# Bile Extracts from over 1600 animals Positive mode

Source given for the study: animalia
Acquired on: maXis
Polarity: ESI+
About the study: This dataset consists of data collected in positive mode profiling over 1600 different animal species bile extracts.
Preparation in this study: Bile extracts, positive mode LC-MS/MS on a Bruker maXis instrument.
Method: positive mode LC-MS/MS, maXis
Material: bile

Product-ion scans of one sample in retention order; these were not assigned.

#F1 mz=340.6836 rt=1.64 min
207.112 : 1.00; 120.079 : 0.44; 248.160 : 0.26; 162.090 : 0.23; 171.116 : 0.20; 181.092 : 0.16; 147.114 : 0.13; 144.080 : 0.12; 129.105 : 0.10; 130.088 : 0.10; 282.143 : 0.08; 230.150 : 0.08; 199.109 : 0.08; 175.110 : 0.07; 187.113 : 0.07; 200.136 : 0.06; 185.089 : 0.05; 208.121 : 0.05; 296.163 : 0.04; 121.084 : 0.04; 145.089 : 0.04; 155.079 : 0.04; 235.105 : 0.03; 249.159 : 0.03; 157.088 : 0.03; 279.128 : 0.03; 196.119 : 0.03; 318.160 : 0.03; 114.094 : 0.03; 332.830 : 0.03; 207.045 : 0.03; 215.003 : 0.03; 238.122 : 0.03; 105.070 : 0.03; 212.128 : 0.03; 231.128 : 0.03

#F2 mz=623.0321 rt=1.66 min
540.005 : 1.00; 623.032 : 0.84; 477.988 : 0.39; 558.017 : 0.35; 475.995 : 0.25; 393.969 : 0.24; 455.986 : 0.23; 413.976 : 0.16; 331.952 : 0.14; 415.973 : 0.11; 541.008 : 0.10; 351.959 : 0.10; 289.943 : 0.08; 457.987 : 0.07; 373.965 : 0.06; 353.955 : 0.05; 290.927 : 0.05; 559.026 : 0.05; 478.982 : 0.04; 287.949 : 0.04; 125.992 : 0.04; 416.967 : 0.04; 349.964 : 0.04; 395.971 : 0.04; 269.939 : 0.04; 333.946 : 0.04; 274.928 : 0.04; 602.024 : 0.04; 352.946 : 0.03; 292.925 : 0.03; 204.975 : 0.03

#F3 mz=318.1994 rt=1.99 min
159.112 : 1.00; 114.092 : 0.22; 173.124 : 0.14; 159.070 : 0.11; 160.122 : 0.10; 187.110 : 0.09; 175.110 : 0.08; 112.077 : 0.07; 157.076 : 0.07; 138.069 : 0.06; 171.116 : 0.06; 118.075 : 0.06; 105.074 : 0.06; 113.064 : 0.06; 116.069 : 0.06; 171.148 : 0.05; 253.159 : 0.05; 156.998 : 0.05; 190.082 : 0.05; 295.114 : 0.05

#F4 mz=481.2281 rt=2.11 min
136.075 : 1.00; 265.116 : 0.59; 293.111 : 0.19; 220.099 : 0.15; 183.118 : 0.15; 201.125 : 0.12; 202.083 : 0.12; 265.076 : 0.10; 189.123 : 0.09; 147.037 : 0.08; 189.103 : 0.07; 331.230 : 0.07; 203.087 : 0.07; 137.088 : 0.06; 266.122 : 0.06; 431.922 : 0.06; 202.051 : 0.05; 159.079 : 0.05; 229.107 : 0.05; 146.060 : 0.05; 156.100 : 0.05; 130.038 : 0.05; 137.071 : 0.05

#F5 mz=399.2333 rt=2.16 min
286.149 : 1.00; 399.236 : 0.40; 209.096 : 0.27; 268.142 : 0.19; 181.096 : 0.14; 287.150 : 0.11; 129.066 : 0.11; 269.133 : 0.10; 251.109 : 0.10; 271.166 : 0.09; 223.115 : 0.09; 240.143 : 0.09; 287.112 : 0.08; 187.135 : 0.08; 115.087 : 0.08; 257.158 : 0.08; 286.090 : 0.07; 206.096 : 0.07; 132.107 : 0.07; 112.092 : 0.06; 227.104 : 0.06; 226.117 : 0.06; 155.046 : 0.05; 187.075 : 0.05; 226.095 : 0.05; 182.104 : 0.05; 136.074 : 0.05; 116.072 : 0.05; 255.148 : 0.05; 300.147 : 0.05; 127.030 : 0.05; 339.211 : 0.05; 285.169 : 0.05; 362.155 : 0.04; 133.968 : 0.04; 375.856 : 0.04

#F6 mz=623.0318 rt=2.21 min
540.006 : 1.00; 623.031 : 0.96; 477.989 : 0.43; 558.016 : 0.33; 393.970 : 0.29; 475.990 : 0.27; 455.987 : 0.22; 413.974 : 0.16; 415.972 : 0.14; 331.953 : 0.12; 541.008 : 0.12; 351.962 : 0.09; 353.955 : 0.08; 289.939 : 0.07; 457.978 : 0.07; 291.938 : 0.05; 333.947 : 0.05; 290.927 : 0.05; 395.970 : 0.05; 559.023 : 0.05; 125.992 : 0.05; 269.936 : 0.05; 478.984 : 0.05; 204.973 : 0.05; 373.961 : 0.04; 287.944 : 0.04; 311.942 : 0.04; 494.008 : 0.04; 274.931 : 0.04; 329.956 : 0.03; 247.931 : 0.03

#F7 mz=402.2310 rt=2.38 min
172.072 : 1.00; 155.043 : 0.85; 226.119 : 0.57; 127.048 : 0.51; 141.105 : 0.23; 169.096 : 0.22; 129.099 : 0.19; 185.165 : 0.18; 186.124 : 0.18; 187.141 : 0.18; 215.134 : 0.18; 173.131 : 0.17; 144.072 : 0.17; 112.042 : 0.14; 147.118 : 0.13; 231.042 : 0.12; 116.070 : 0.12; 243.139 : 0.11; 132.101 : 0.11; 173.081 : 0.11; 138.016 : 0.11; 101.067 : 0.11; 272.133 : 0.11; 130.091 : 0.10; 155.083 : 0.10; 227.122 : 0.10; 287.086 : 0.10; 141.065 : 0.09; 197.102 : 0.09; 201.117 : 0.09; 209.087 : 0.09; 142.110 : 0.09; 208.106 : 0.09; 203.128 : 0.09; 361.249 : 0.09; 179.116 : 0.08

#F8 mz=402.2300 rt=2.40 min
172.069 : 1.00; 187.144 : 0.38; 226.116 : 0.33; 129.102 : 0.28; 185.167 : 0.27; 155.046 : 0.24; 147.113 : 0.23; 173.133 : 0.23; 144.078 : 0.21; 231.167 : 0.19; 248.163 : 0.18; 169.091 : 0.18; 215.137 : 0.17; 132.102 : 0.17; 127.050 : 0.14; 215.120 : 0.13; 231.064 : 0.13; 361.249 : 0.12; 157.128 : 0.12; 130.086 : 0.11; 233.153 : 0.11; 329.150 : 0.11; 130.051 : 0.10; 114.067 : 0.10; 271.130 : 0.10; 186.113 : 0.10; 167.081 : 0.10; 258.145 : 0.10; 272.127 : 0.09; 155.080 : 0.09; 203.068 : 0.09; 226.078 : 0.09; 243.141 : 0.09; 173.064 : 0.08; 175.069 : 0.08; 187.097 : 0.08

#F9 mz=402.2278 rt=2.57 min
248.161 : 1.00; 330.133 : 0.68; 129.102 : 0.59; 185.165 : 0.58; 147.114 : 0.37; 231.061 : 0.31; 201.123 : 0.26; 361.246 : 0.25; 230.150 : 0.24; 215.106 : 0.21; 215.140 : 0.18; 186.168 : 0.18; 183.150 : 0.15; 344.143 : 0.15; 229.120 : 0.14; 231.153 : 0.14; 185.055 : 0.13; 231.129 : 0.13; 141.101 : 0.13; 258.136 : 0.13; 316.146 : 0.13; 159.110 : 0.13; 187.110 : 0.13; 187.149 : 0.12; 248.108 : 0.12; 203.071 : 0.12; 229.157 : 0.11; 175.105 : 0.11; 116.074 : 0.11; 183.117 : 0.11; 213.111 : 0.11; 130.087 : 0.10; 331.121 : 0.10; 173.087 : 0.10; 345.144 : 0.10; 249.160 : 0.10

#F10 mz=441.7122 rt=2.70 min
120.080 : 1.00; 175.073 : 0.55; 317.216 : 0.37; 274.103 : 0.33; 147.113 : 0.33; 217.090 : 0.32; 129.102 : 0.27; 185.055 : 0.25; 207.114 : 0.24; 213.123 : 0.24; 217.118 : 0.22; 130.048 : 0.22; 235.110 : 0.15; 197.126 : 0.15; 256.090 : 0.14; 267.153 : 0.13; 130.085 : 0.13; 189.089 : 0.12; 245.094 : 0.12; 200.137 : 0.12; 295.148 : 0.12; 136.078 : 0.12; 157.054 : 0.12; 201.117 : 0.11; 116.067 : 0.11; 243.129 : 0.11; 215.140 : 0.10; 102.054 : 0.10; 185.099 : 0.10; 230.119 : 0.09; 173.085 : 0.09; 242.155 : 0.09; 143.115 : 0.08; 304.123 : 0.08; 171.073 : 0.08; 227.104 : 0.08

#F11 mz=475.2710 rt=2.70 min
215.139 : 1.00; 233.149 : 0.65; 243.131 : 0.60; 344.178 : 0.21; 187.145 : 0.19; 197.127 : 0.19; 326.172 : 0.18; 136.073 : 0.18; 132.101 : 0.18; 201.121 : 0.17; 226.118 : 0.16; 213.085 : 0.16; 171.147 : 0.15; 279.134 : 0.14; 185.088 : 0.14; 216.145 : 0.12; 203.105 : 0.12; 171.113 : 0.12; 120.078 : 0.10; 231.100 : 0.10; 102.057 : 0.10; 245.068 : 0.10; 187.110 : 0.09; 183.107 : 0.08; 280.168 : 0.08; 199.145 : 0.07; 298.181 : 0.07; 217.119 : 0.07; 229.078 : 0.07; 168.066 : 0.07; 199.100 : 0.07; 158.075 : 0.07; 457.265 : 0.06; 219.097 : 0.06; 116.068 : 0.06; 181.059 : 0.05

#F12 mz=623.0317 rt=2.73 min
540.006 : 1.00; 623.033 : 0.96; 477.989 : 0.44; 558.014 : 0.30; 455.987 : 0.23; 393.972 : 0.23; 475.993 : 0.22; 413.976 : 0.16; 415.970 : 0.14; 541.016 : 0.13; 331.953 : 0.13; 457.982 : 0.10; 351.959 : 0.10; 289.943 : 0.07; 478.982 : 0.05; 559.025 : 0.05; 353.955 : 0.05; 269.935 : 0.05; 287.945 : 0.04; 333.951 : 0.04; 274.932 : 0.04; 291.941 : 0.04; 290.928 : 0.04; 416.955 : 0.04; 125.993 : 0.04; 494.002 : 0.04; 411.985 : 0.04; 371.968 : 0.04; 329.958 : 0.04; 373.964 : 0.04; 391.975 : 0.03; 602.025 : 0.03; 394.970 : 0.03
